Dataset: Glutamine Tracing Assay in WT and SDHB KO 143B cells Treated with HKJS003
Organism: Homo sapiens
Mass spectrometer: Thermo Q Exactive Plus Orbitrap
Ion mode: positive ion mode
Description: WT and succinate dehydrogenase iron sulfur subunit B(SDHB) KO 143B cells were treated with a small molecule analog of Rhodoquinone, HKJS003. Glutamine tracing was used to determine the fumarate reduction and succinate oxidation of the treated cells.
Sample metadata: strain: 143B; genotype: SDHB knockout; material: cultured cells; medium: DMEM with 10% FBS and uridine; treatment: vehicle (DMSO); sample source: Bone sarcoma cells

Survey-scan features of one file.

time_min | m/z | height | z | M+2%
8.09 | 131.082 | 2.8e5 | - | -
8.09 | 166.027 | 2.5e5 | - | -
8.09 | 522.203 | 2.2e5 | - | -
8.09 | 98.983 | 1.5e5 | - | -
8.11 | 132.084 | 5.1e5 | - | -
8.11 | 140.011 | 2.9e5 | - | -
8.11 | 796.303 | 2.0e5 | - | -
8.11 | 71.072 | 2.0e5 | - | -
8.11 | 142.086 | 1.9e5 | - | -
8.13 | 445.163 | 4.9e5 | - | -
8.16 | 102.128 | 4.4e5 | - | -
8.16 | 285.110 | 4.1e5 | - | -
8.16 | 141.139 | 2.9e5 | - | -
8.16 | 112.087 | 2.5e5 | - | -
8.16 | 202.180 | 1.4e5 | - | -
8.18 | 338.122 | 3.2e5 | - | -
8.23 | 136.085 | 5.4e5 | - | -
8.25 | 75.058 | 2.9e5 | - | -
8.27 | 152.087 | 4.6e5 | - | -
8.27 | 157.134 | 3.4e5 | - | -
8.27 | 329.137 | 3.1e5 | - | -
8.27 | 217.083 | 2.8e5 | - | -
8.27 | 73.790 | 2.5e5 | - | -
8.27 | 162.080 | 2.2e5 | - | -
8.30 | 148.074 | 5.7e5 | - | -
8.30 | 106.076 | 4.8e5 | - | -
8.30 | 120.081 | 2.8e5 | - | -
8.30 | 365.175 | 2.8e5 | - | -
8.30 | 482.217 | 2.1e5 | - | -
8.32 | 101.071 | 5.0e5 | - | -
8.32 | 167.049 | 5.0e5 | - | -
8.32 | 91.059 | 4.6e5 | - | -
8.32 | 90.063 | 4.0e5 | - | -
8.32 | 78.035 | 2.7e5 | - | -
8.32 | 106.082 | 2.6e5 | - | -
8.35 | 87.049 | 5.0e5 | - | -
8.35 | 332.562 | 4.1e5 | - | -
8.35 | 112.071 | 3.8e5 | - | -
8.35 | 100.030 | 3.5e5 | - | -
8.35 | 73.790 | 3.3e5 | - | -
8.35 | 129.068 | 2.7e5 | - | -
8.35 | 529.132 | 2.5e5 | - | -
8.35 | 112.112 | 2.1e5 | - | -
8.35 | 87.093 | 1.3e5 | - | -
8.37 | 154.123 | 1.4e5 | - | -
8.39 | 272.172 | 5.4e5 | - | -
8.39 | 158.046 | 4.3e5 | - | -
8.39 | 179.064 | 3.0e5 | - | -
8.39 | 84.081 | 2.5e5 | - | -
8.39 | 110.060 | 1.7e5 | - | -
8.42 | 101.108 | 4.5e5 | - | -
8.42 | 169.986 | 3.3e5 | - | -
8.42 | 91.071 | 3.0e5 | - | -
8.42 | 122.085 | 2.1e5 | - | -
8.42 | 129.102 | 1.7e5 | - | -
8.42 | 351.118 | 1.2e5 | - | -
8.44 | 138.071 | 3.1e5 | - | -
8.44 | 139.068 | 3.0e5 | - | -
8.44 | 75.058 | 2.8e5 | - | -
8.44 | 135.055 | 2.8e5 | - | -
8.44 | 686.098 | 2.4e5 | - | -
8.44 | 175.066 | 2.3e5 | - | -
8.44 | 438.379 | 1.2e5 | - | -
8.44 | 128.107 | 1.1e5 | - | -
8.46 | 234.077 | 5.6e5 | - | -
8.46 | 192.043 | 5.0e5 | - | -
8.46 | 365.105 | 4.9e5 | - | -
8.46 | 198.051 | 4.4e5 | - | -
8.46 | 250.051 | 3.3e5 | - | -
8.46 | 217.070 | 2.3e5 | - | -
8.46 | 193.081 | 2.2e5 | - | -
8.46 | 178.059 | 2.2e5 | - | -
8.46 | 218.067 | 2.2e5 | - | -
8.46 | 178.074 | 2.1e5 | - | -
8.46 | 172.133 | 1.5e5 | - | -
8.46 | 117.103 | 1.5e5 | - | -
8.46 | 129.068 | 1.4e5 | - | -
8.46 | 232.065 | 1.4e5 | - | -
8.46 | 75.094 | 1.1e5 | - | -
8.49 | 129.139 | 2.9e5 | - | -
8.49 | 191.068 | 2.6e5 | - | -
8.49 | 177.078 | 2.4e5 | - | -
8.49 | 117.066 | 1.9e5 | - | -
8.49 | 204.134 | 1.9e5 | - | -
8.49 | 212.053 | 1.6e5 | - | -
8.49 | 194.078 | 1.5e5 | - | -
8.49 | 130.087 | 1.3e5 | - | -
8.49 | 125.108 | 1.2e5 | - | -
8.49 | 111.044 | 9.0e4 | - | -
8.49 | 144.066 | 8.2e4 | - | -
8.49 | 239.149 | 7.6e4 | - | -
8.49 | 228.171 | 7.5e4 | - | -
8.49 | 94.046 | 6.7e4 | - | -
8.49 | 101.116 | 6.0e4 | - | -
8.49 | 541.161 | 5.9e4 | - | -
8.51 | 246.181 | 4.8e5 | - | -
8.51 | 267.098 | 2.7e5 | - | -
8.51 | 156.138 | 1.5e5 | - | -
8.51 | 206.067 | 1.2e5 | - | -
8.51 | 72.045 | 1.2e5 | - | -
8.51 | 357.072 | 8.6e4 | - | -
8.51 | 199.015 | 7.2e4 | - | -
8.51 | 184.170 | 7.0e4 | - | -
8.51 | 158.165 | 5.8e4 | - | -
8.53 | 131.047 | 4.4e5 | - | -
8.53 | 146.981 | 3.1e5 | - | -
8.53 | 298.956 | 1.8e5 | - | -
8.53 | 120.045 | 1.5e5 | - | -
8.53 | 276.156 | 1.5e5 | - | -
8.53 | 76.076 | 1.0e5 | - | -
8.53 | 323.145 | 8.0e4 | - | -
8.53 | 126.128 | 6.2e4 | - | -
8.56 | 150.061 | 2.6e5 | - | -
8.56 | 156.991 | 1.6e5 | - | -
8.56 | 133.105 | 1.3e5 | - | -
8.56 | 301.187 | 1.0e5 | - | -
8.56 | 253.023 | 6.8e4 | - | -
8.58 | 76.040 | 2.6e5 | - | -
8.58 | 163.054 | 1.5e5 | - | -
8.58 | 245.059 | 1.2e5 | - | -
8.58 | 338.082 | 1.0e5 | - | -
8.58 | 391.085 | 8.1e4 | - | -
8.58 | 638.155 | 6.8e4 | - | -
8.58 | 141.102 | 5.4e4 | - | -
8.58 | 98.060 | 5.1e4 | - | -
8.61 | 132.056 | 5.4e5 | - | -
8.61 | 95.061 | 4.9e5 | - | -
8.61 | 134.063 | 4.7e5 | - | -
8.61 | 334.079 | 3.1e5 | - | -
8.61 | 133.053 | 2.9e5 | - | -
8.61 | 519.180 | 2.2e5 | - | -
8.61 | 626.206 | 1.7e5 | - | -
8.61 | 172.116 | 1.6e5 | - | -
8.61 | 239.073 | 1.3e5 | - | -
8.61 | 625.207 | 1.1e5 | - | -
8.61 | 648.187 | 1.0e5 | - | -
8.61 | 131.118 | 9.2e4 | - | -
8.61 | 185.165 | 7.8e4 | - | -
8.61 | 99.092 | 7.8e4 | - | -
8.63 | 119.090 | 5.6e5 | - | -
8.63 | 620.192 | 4.7e5 | - | -
8.63 | 233.059 | 4.1e5 | - | -
8.63 | 162.022 | 4.0e5 | - | -
8.63 | 155.081 | 3.5e5 | - | -
8.63 | 101.060 | 3.5e5 | - | -
8.63 | 157.074 | 3.2e5 | - | -
8.63 | 182.165 | 3.2e5 | - | -
8.63 | 615.175 | 3.0e5 | 1 | -
8.63 | 316.109 | 2.7e5 | - | -
8.63 | 332.068 | 2.1e5 | - | -
8.63 | 642.173 | 2.0e5 | - | -
8.63 | 76.022 | 1.8e5 | - | -
8.63 | 108.084 | 1.5e5 | - | -
8.63 | 143.154 | 1.4e5 | - | -
8.63 | 89.108 | 1.4e5 | - | -
8.63 | 627.204 | 1.3e5 | - | -
8.63 | 291.064 | 1.2e5 | - | -
8.63 | 372.319 | 1.1e5 | - | -
8.63 | 142.032 | 9.1e4 | - | -
8.63 | 78.276 | 8.5e4 | - | -
8.63 | 618.182 | 8.1e4 | - | -
8.63 | 619.184 | 7.6e4 | - | -
8.63 | 171.096 | 7.2e4 | - | -
8.65 | 100.022 | 4.7e5 | - | -
8.65 | 100.076 | 4.0e5 | - | -
8.65 | 214.091 | 4.0e5 | - | -
8.65 | 621.190 | 3.7e5 | 1 | -
8.65 | 352.061 | 3.3e5 | - | -
8.65 | 107.047 | 3.1e5 | - | -
8.65 | 238.076 | 2.2e5 | - | -
8.65 | 643.172 | 2.0e5 | - | -
8.65 | 347.044 | 1.7e5 | - | -
8.65 | 175.071 | 1.5e5 | - | -
8.65 | 116.017 | 1.4e5 | - | -
8.65 | 77.022 | 1.1e5 | - | -
8.65 | 170.096 | 9.8e4 | - | -
8.65 | 359.192 | 7.2e4 | - | -
8.68 | 333.083 | 5.1e5 | - | -
8.68 | 242.077 | 3.4e5 | - | -
8.68 | 76.022 | 2.3e5 | - | -
8.68 | 252.108 | 1.5e5 | - | -
8.68 | 228.232 | 1.3e5 | - | -
8.68 | 155.154 | 1.1e5 | - | -
8.70 | 333.177 | 3.6e5 | - | -
8.70 | 523.147 | 1.7e5 | - | -
8.70 | 142.123 | 1.1e5 | - | -
8.70 | 91.030 | 8.5e4 | - | -
8.70 | 94.066 | 6.8e4 | - | -
8.72 | 238.045 | 5.2e5 | - | -
8.72 | 118.061 | 4.6e5 | - | -
8.72 | 172.074 | 4.6e5 | - | -
8.72 | 175.084 | 4.0e5 | - | -
8.72 | 137.071 | 2.9e5 | - | -
8.72 | 491.158 | 2.6e5 | - | -
8.72 | 129.085 | 1.9e5 | - | -
8.72 | 98.072 | 1.4e5 | - | -
8.75 | 104.056 | 4.3e5 | - | -
8.75 | 198.053 | 4.3e5 | - | -
8.75 | 105.065 | 3.9e5 | - | -
8.75 | 518.156 | 3.7e5 | - | -
